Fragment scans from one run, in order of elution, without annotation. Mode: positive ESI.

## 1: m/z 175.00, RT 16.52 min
#M/Z	Relative intensity
138.9928	0.10
133.1012	0.05
119.0856	0.07
118.0862	0.08
115.0543	0.07
111.1168	0.06
107.0868	0.07
106.0381	0.08
105.0711	0.10
105.0347	1.00
95.0898	0.09
95.0535	0.16
93.0741	0.08
91.0594	0.13
83.0931	0.08
83.0567	0.05
81.0773	0.12
79.0590	0.09
77.0409	0.07
69.0700	0.15
67.0544	0.09
65.0387	0.08
62.9292	0.09
57.0701	0.05
55.0545	0.11
53.0389	0.10
51.0233	0.18
50.0155	0.08

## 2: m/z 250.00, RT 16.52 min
#M/Z	Relative intensity
240.2321	0.47
219.1744	0.31
212.2373	0.50
133.1011	0.25
121.1012	0.30
119.0856	0.26
115.0543	0.29
115.0390	0.55
111.1168	1.00
109.1012	0.51
107.0868	0.28
105.0711	0.26
97.1045	0.37
95.0899	0.70
95.0535	0.26
93.0741	0.27
91.0594	0.68
87.0500	0.29
83.0930	0.38
81.0773	0.70
79.0590	0.42
69.0700	0.88
67.0544	0.57
65.0387	0.29
59.0606	0.25
57.0702	0.71
55.0545	0.59
53.0389	0.26

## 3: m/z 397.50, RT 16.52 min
#M/Z	Relative intensity
348.1222	0.07
347.1196	0.37
343.1314	0.11
340.2594	0.03
322.2489	0.03
241.2357	0.04
240.2321	0.25
184.0370	0.04
176.0244	0.08
163.0753	0.13
156.0181	0.03
133.0859	0.03
119.0856	0.05
114.0914	0.09
105.0347	0.06
96.0851	0.05
95.0899	0.04
95.0535	0.03
91.0594	0.07
89.0658	0.03
81.0773	0.04
79.0590	0.06
77.0410	0.03
69.0700	0.06
67.0544	0.05
59.0606	1.00
57.0702	0.06
55.0546	0.06

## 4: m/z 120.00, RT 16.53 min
#M/Z	Relative intensity
118.0862	0.36
105.0711	0.13
105.0459	0.21
100.0791	0.46
98.9875	0.37
95.0534	0.25
93.0741	0.08
91.0594	0.48
81.0772	0.15
79.0590	0.24
77.0409	0.06
69.0699	0.20
69.0336	0.09
67.0543	0.25
65.0387	0.21
64.9274	0.07
62.9292	0.16
60.0446	0.39
59.0732	0.45
59.0494	1.00
58.0654	0.60
58.0290	0.22
55.0545	0.36
55.0181	0.08
53.0389	0.23
53.0025	0.12
51.0233	0.14
50.0155	0.17

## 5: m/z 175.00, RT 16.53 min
#M/Z	Relative intensity
140.9909	0.06
138.9927	0.13
119.0856	0.05
118.0862	0.06
115.0542	0.04
107.0867	0.05
106.0380	0.08
105.0711	0.07
105.0347	1.00
95.0898	0.07
95.0534	0.12
93.0741	0.06
91.0594	0.10
83.0930	0.07
83.0566	0.04
81.0772	0.09
79.0590	0.06
77.0409	0.06
69.0699	0.12
67.0543	0.07
65.0387	0.06
64.9274	0.05
62.9292	0.12
57.0701	0.04
55.0545	0.09
53.0389	0.09
51.0233	0.17
50.0155	0.07

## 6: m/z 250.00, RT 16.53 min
#M/Z	Relative intensity
240.2320	0.43
219.1743	0.35
212.2373	0.49
135.1168	0.30
133.1011	0.31
121.1012	0.41
115.0542	0.32
115.0390	0.76
111.1168	1.00
109.1012	0.56
107.0868	0.32
105.0711	0.31
97.1045	0.40
95.0898	0.83
95.0534	0.32
93.0741	0.33
91.0594	0.84
87.0500	0.44
83.0930	0.46
81.0772	0.85
79.0590	0.57
71.0856	0.30
69.0700	0.94
67.0543	0.75
65.0387	0.36
57.0701	0.88
55.0545	0.81
53.0389	0.34

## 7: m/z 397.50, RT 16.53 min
#M/Z	Relative intensity
348.1221	0.09
347.1194	0.46
343.1313	0.11
340.2593	0.03
322.2486	0.04
241.2355	0.03
240.2321	0.20
184.0370	0.04
176.0244	0.08
163.0753	0.16
156.0181	0.03
133.0859	0.03
119.0856	0.06
114.0914	0.08
105.0347	0.07
96.0851	0.04
95.0898	0.03
95.0534	0.04
91.0594	0.07
89.0658	0.03
81.0772	0.04
79.0590	0.05
77.0409	0.04
69.0700	0.05
67.0543	0.04
59.0606	1.00
57.0701	0.05
55.0545	0.05

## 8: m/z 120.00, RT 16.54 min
#M/Z	Relative intensity
118.0862	0.33
105.0711	0.14
105.0459	0.25
100.0791	0.46
98.9875	0.34
95.0534	0.31
93.0741	0.09
91.0594	0.43
81.0772	0.18
79.0590	0.24
77.0409	0.08
69.0700	0.18
69.0336	0.10
67.0543	0.27
65.0387	0.24
64.9274	0.12
62.9292	0.24
60.0446	0.36
59.0732	0.40
59.0494	1.00
58.0654	0.58
58.0290	0.22
55.0545	0.33
55.0182	0.09
53.0389	0.24
53.0025	0.11
51.0233	0.12
50.0155	0.16

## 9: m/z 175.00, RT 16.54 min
#M/Z	Relative intensity
140.9908	0.06
138.9927	0.13
119.0855	0.04
118.0862	0.05
115.0542	0.04
107.0867	0.04
106.0380	0.08
105.0710	0.05
105.0347	1.00
95.0898	0.06
95.0534	0.12
93.0741	0.05
91.0594	0.08
83.0930	0.05
83.0566	0.03
81.0772	0.07
79.0590	0.05
77.0409	0.06
69.0699	0.07
67.0543	0.05
65.0387	0.05
64.9274	0.05
62.9292	0.12
57.0701	0.03
55.0545	0.07
53.0389	0.08
51.0233	0.17
50.0155	0.07

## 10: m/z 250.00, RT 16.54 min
#M/Z	Relative intensity
240.2321	0.37
219.1743	0.45
212.2372	0.58
135.1168	0.38
123.1168	0.34
121.1012	0.57
115.0542	0.39
115.0390	0.97
111.1168	0.82
109.1012	0.67
107.0867	0.42
105.0711	0.37
97.1045	0.44
95.0898	0.91
95.0534	0.35
93.0741	0.40
91.0594	1.00
87.0500	0.50
83.0930	0.50
81.0772	0.97
79.0590	0.68
69.0699	0.96
67.0543	0.89
65.0387	0.45
59.0606	0.35
57.0701	0.93
55.0545	0.83
53.0389	0.35

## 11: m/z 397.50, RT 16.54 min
#M/Z	Relative intensity
348.1220	0.10
347.1194	0.52
343.1312	0.10
322.2485	0.04
240.2320	0.14
184.0370	0.05
176.0244	0.09
163.0753	0.19
156.0181	0.03
143.0103	0.03
136.0524	0.04
133.0859	0.03
119.0855	0.05
114.0913	0.08
105.0347	0.10
96.0851	0.04
95.0898	0.04
95.0534	0.04
91.0594	0.08
89.0658	0.03
81.0772	0.05
79.0590	0.06
77.0409	0.05
69.0699	0.06
67.0543	0.05
59.0606	1.00
57.0701	0.04
55.0545	0.05

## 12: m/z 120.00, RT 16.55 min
#M/Z	Relative intensity
118.0862	0.34
105.0711	0.13
105.0459	0.24
100.0790	0.49
98.9875	0.33
95.0534	0.29
91.0594	0.37
81.0772	0.16
79.0590	0.22
77.0409	0.08
69.0699	0.18
69.0335	0.11
67.0543	0.26
65.0387	0.21
62.9292	0.16
60.0446	0.32
59.0732	0.45
59.0606	0.14
59.0494	1.00
58.0654	0.57
58.0290	0.24
56.0498	0.08
55.0545	0.31
55.0181	0.09
53.0389	0.24
53.0025	0.10
51.0233	0.13
50.0154	0.17

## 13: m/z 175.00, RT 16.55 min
#M/Z	Relative intensity
140.9908	0.03
138.9927	0.08
119.0855	0.04
118.0862	0.04
115.0542	0.03
107.0867	0.04
106.0380	0.08
105.0710	0.05
105.0347	1.00
101.0620	0.03
95.0898	0.06
95.0534	0.12
93.0741	0.04
91.0594	0.08
83.0930	0.05
81.0772	0.07
79.0590	0.05
77.0409	0.06
69.0699	0.06
67.0543	0.05
65.0387	0.04
62.9292	0.07
59.0494	0.03
57.0701	0.03
55.0545	0.06
53.0389	0.07
51.0233	0.17
50.0155	0.06

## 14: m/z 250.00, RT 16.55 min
#M/Z	Relative intensity
219.1744	0.39
212.2372	0.39
135.1168	0.37
133.1011	0.30
123.1168	0.31
121.1012	0.52
115.0542	0.35
115.0390	1.00
111.1168	0.61
109.1012	0.60
107.0867	0.41
105.0711	0.36
97.1045	0.37
95.0898	0.83
95.0534	0.30
93.0741	0.36
91.0594	0.84
87.0500	0.52
83.0930	0.42
81.0772	0.87
79.0590	0.62
69.0700	0.77
67.0543	0.78
65.0387	0.37
59.0606	0.32
57.0701	0.81
55.0545	0.73
53.0389	0.33

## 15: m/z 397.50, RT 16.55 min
#M/Z	Relative intensity
348.1219	0.11
347.1194	0.51
343.1313	0.10
322.2485	0.03
240.2320	0.10
184.0369	0.06
176.0244	0.10
163.0753	0.18
156.0181	0.04
143.0103	0.03
136.0524	0.04
119.0856	0.05
114.0914	0.08
105.0347	0.10
96.0851	0.05
95.0898	0.05
95.0534	0.04
91.0594	0.08
89.0658	0.03
81.0772	0.06
79.0590	0.06
77.0409	0.06
69.0700	0.06
67.0543	0.06
59.0606	1.00
57.0701	0.04
55.0545	0.06
53.0389	0.03

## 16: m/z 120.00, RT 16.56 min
#M/Z	Relative intensity
118.0862	0.35
105.0711	0.11
105.0459	0.22
101.0620	0.09
100.0791	0.39
98.9875	0.29
95.0534	0.30
93.0741	0.09
91.0594	0.41
81.0772	0.15
79.0590	0.22
77.0409	0.09
69.0700	0.18
67.0543	0.25
65.0387	0.23
64.9274	0.10
62.9292	0.20
60.0446	0.33
59.0732	0.42
59.0606	0.13
59.0494	1.00
58.0654	0.57
58.0290	0.20
55.0545	0.29
53.0389	0.22
53.0025	0.09
51.0233	0.12
50.0155	0.17

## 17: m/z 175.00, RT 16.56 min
#M/Z	Relative intensity
140.9909	0.05
138.9927	0.10
133.1012	0.03
119.0856	0.03
118.0863	0.05
115.0543	0.04
107.0868	0.04
106.0381	0.08
105.0711	0.05
105.0347	1.00
95.0898	0.05
95.0534	0.11
93.0741	0.04
91.0594	0.07
83.0930	0.05
81.0772	0.06
79.0590	0.04
77.0409	0.06
69.0700	0.06
67.0543	0.04
65.0387	0.05
64.9274	0.04
62.9292	0.08
59.0606	0.03
55.0545	0.06
53.0389	0.08
51.0233	0.16
50.0155	0.06

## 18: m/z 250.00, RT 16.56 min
#M/Z	Relative intensity
219.1743	0.35
212.2372	0.32
135.1168	0.35
133.1011	0.30
123.1168	0.28
121.1012	0.51
115.0542	0.30
115.0390	1.00
111.1168	0.44
109.1012	0.57
107.0868	0.65
105.0711	0.43
97.1045	0.31
95.0898	0.81
95.0534	0.33
93.0741	0.35
91.0594	0.83
87.0500	0.53
85.0715	0.30
83.0930	0.37
81.0772	0.82
79.0590	0.63
69.0700	0.65
67.0543	0.79
65.0387	0.37
57.0701	0.82
55.0545	0.64
53.0389	0.32

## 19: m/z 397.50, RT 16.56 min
#M/Z	Relative intensity
348.1222	0.12
347.1194	0.62
343.1313	0.11
322.2488	0.04
240.2321	0.08
184.0369	0.06
176.0244	0.10
163.0753	0.19
156.0181	0.03
136.0524	0.04
121.1012	0.04
119.0856	0.05
114.0914	0.09
109.1012	0.03
105.0711	0.04
105.0347	0.09
96.0851	0.04
95.0898	0.05
91.0594	0.09
89.0658	0.04
81.0772	0.06
79.0590	0.06
77.0409	0.05
69.0700	0.06
67.0543	0.06
59.0606	1.00
57.0701	0.04
55.0545	0.06

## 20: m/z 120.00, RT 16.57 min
#M/Z	Relative intensity
118.0862	0.36
105.0711	0.14
105.0459	0.20
101.0620	0.09
100.0790	0.48
98.9875	0.32
95.0534	0.28
91.0594	0.46
81.0772	0.15
79.0590	0.27
69.0700	0.17
69.0336	0.11
67.0543	0.25
65.0387	0.27
64.9274	0.11
62.9292	0.22
60.0446	0.35
59.0732	0.50
59.0606	0.18
59.0494	1.00
58.0654	0.59
58.0290	0.20
55.0545	0.30
55.0182	0.09
53.0389	0.23
53.0025	0.10
51.0233	0.15
50.0155	0.18

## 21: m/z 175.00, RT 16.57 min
#M/Z	Relative intensity
138.9927	0.07
135.0440	0.04
133.1011	0.04
119.0855	0.04
118.0862	0.06
115.0542	0.04
107.0867	0.04
106.0380	0.08
105.0711	0.06
105.0347	1.00
95.0898	0.06
95.0534	0.12
93.0741	0.05
91.0594	0.09
83.0930	0.05
81.0772	0.06
79.0590	0.05
77.0409	0.06
69.0699	0.06
67.0543	0.05
65.0387	0.06
62.9292	0.05
59.0606	0.04
57.0701	0.04
55.0545	0.07
53.0389	0.09
51.0233	0.18
50.0155	0.07

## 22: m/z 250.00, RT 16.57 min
#M/Z	Relative intensity
219.1743	0.38
207.1743	0.31
135.1168	0.37
133.1011	0.31
123.1168	0.29
121.1012	0.46
115.0542	0.29
115.0390	1.00
111.1168	0.37
109.1012	0.53
107.0867	0.96
105.0711	0.48
97.1045	0.29
95.0898	0.77
95.0534	0.32
93.0741	0.36
91.0594	0.93
87.0500	0.56
85.0715	0.46
83.0930	0.34
81.0772	0.84
79.0590	0.68
69.0700	0.59
67.0543	0.67
65.0387	0.42
57.0701	0.98
55.0545	0.61
53.0389	0.32

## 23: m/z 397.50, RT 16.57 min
#M/Z	Relative intensity
348.1219	0.12
347.1194	0.59
343.1311	0.10
322.2487	0.03
240.2320	0.06
184.0369	0.06
176.0244	0.11
163.0753	0.15
156.0180	0.04
136.0523	0.04
133.0859	0.03
119.0855	0.05
114.0914	0.09
105.0711	0.04
105.0347	0.08
96.0851	0.05
95.0898	0.05
91.0594	0.09
89.0658	0.04
81.0772	0.05
79.0590	0.07
77.0409	0.04
69.0699	0.07
67.0543	0.06
59.0606	1.00
57.0701	0.04
55.0545	0.07
53.0389	0.04

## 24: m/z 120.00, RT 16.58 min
#M/Z	Relative intensity
118.0862	0.37
105.0711	0.14
105.0459	0.22
101.0620	0.08
100.0790	0.37
98.9875	0.33
95.0534	0.26
91.0594	0.54
81.0772	0.13
79.0590	0.29
69.0699	0.16
69.0336	0.09
67.0543	0.24
65.0387	0.28
64.9274	0.11
62.9292	0.24
60.0446	0.36
59.0732	0.50
59.0606	0.16
59.0494	1.00
58.0654	0.67
58.0290	0.17
56.0497	0.07
55.0545	0.27
53.0389	0.22
53.0025	0.09
51.0233	0.13
50.0155	0.19

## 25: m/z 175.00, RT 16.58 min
#M/Z	Relative intensity
140.9909	0.06
138.9927	0.13
135.0440	0.05
133.1011	0.06
119.0856	0.05
118.0862	0.07
115.0542	0.06
107.0867	0.05
106.0381	0.08
105.0711	0.08
105.0347	1.00
95.0898	0.07
95.0534	0.13
93.0741	0.06
91.0594	0.12
83.0930	0.06
81.0772	0.08
79.0590	0.06
77.0409	0.06
69.0700	0.07
67.0543	0.06
65.0387	0.08
64.9274	0.09
62.9292	0.18
55.0545	0.09
53.0389	0.09
51.0233	0.17
50.0155	0.07

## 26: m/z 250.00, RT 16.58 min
#M/Z	Relative intensity
219.1744	0.27
207.1744	0.37
135.1168	0.27
133.1011	0.25
123.1169	0.20
121.1012	0.35
115.0542	0.24
115.0390	0.74
111.1168	0.25
109.1012	0.41
107.0867	1.00
105.0711	0.46
97.1045	0.19
95.0898	0.55
95.0534	0.25
93.0741	0.25
91.0594	0.82
87.0500	0.41
85.0715	0.44
83.0930	0.24
81.0772	0.55
79.0590	0.53
69.0700	0.41
67.0543	0.55
65.0387	0.34
57.0701	0.77
55.0545	0.42
53.0389	0.22

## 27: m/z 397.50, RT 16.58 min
#M/Z	Relative intensity
348.1221	0.13
347.1195	0.64
343.1313	0.11
322.2485	0.04
240.2322	0.06
184.0370	0.07
176.0245	0.13
163.0753	0.14
156.0181	0.05
143.0104	0.04
119.0856	0.04
114.0914	0.11
105.0711	0.06
105.0347	0.07
96.0851	0.06
95.0898	0.05
95.0534	0.04
91.0594	0.11
89.0658	0.05
81.0772	0.06
79.0590	0.07
77.0409	0.04
69.0700	0.08
67.0544	0.07
62.9819	0.04
59.0606	1.00
57.0702	0.05
55.0545	0.07

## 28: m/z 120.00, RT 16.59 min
#M/Z	Relative intensity
118.0862	0.37
105.0711	0.17
105.0459	0.21
101.0621	0.08
100.0791	0.50
98.9875	0.30
95.0534	0.25
91.0594	0.58
81.0772	0.15
79.0590	0.31
69.0700	0.16
69.0336	0.11
67.0543	0.26
65.0387	0.32
64.9274	0.08
62.9292	0.17
60.0446	0.32
59.0732	0.49
59.0606	0.17
59.0494	1.00
58.0654	0.64
58.0290	0.26
55.0545	0.28
55.0182	0.09
53.0389	0.22
53.0025	0.09
51.0233	0.14
50.0155	0.19

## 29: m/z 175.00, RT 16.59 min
#M/Z	Relative intensity
140.9909	0.11
138.9927	0.24
133.1011	0.08
119.0856	0.06
118.0862	0.10
115.0542	0.07
107.0867	0.07
106.0380	0.07
105.0711	0.11
105.0347	1.00
95.0898	0.09
95.0534	0.15
93.0741	0.08
91.0594	0.15
83.0930	0.09
81.0772	0.10
79.0590	0.08
77.0409	0.07
69.0700	0.08
67.0543	0.08
65.0387	0.11
64.9274	0.10
62.9292	0.21
57.0701	0.06
55.0545	0.12
53.0389	0.11
51.0233	0.22
50.0155	0.08

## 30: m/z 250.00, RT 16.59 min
#M/Z	Relative intensity
219.1744	0.25
207.1744	0.35
135.1168	0.20
133.1011	0.24
128.0620	0.20
123.1169	0.18
121.1012	0.28
115.0542	0.21
115.0390	0.54
111.1168	0.21
109.1012	0.33
107.0868	1.00
105.0711	0.43
95.0898	0.48
95.0535	0.21
93.0741	0.22
91.0594	0.77
87.0500	0.30
85.0716	0.47
83.0930	0.23
81.0772	0.47
79.0590	0.47
69.0700	0.34
67.0544	0.49
65.0387	0.30
57.0702	0.65
55.0545	0.35
53.0389	0.21

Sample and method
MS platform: Q Exactive HF-X
Run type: blank
Data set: MCOH LC-Orbitrap HRMS ESI+ WSOC Dataset
Accession: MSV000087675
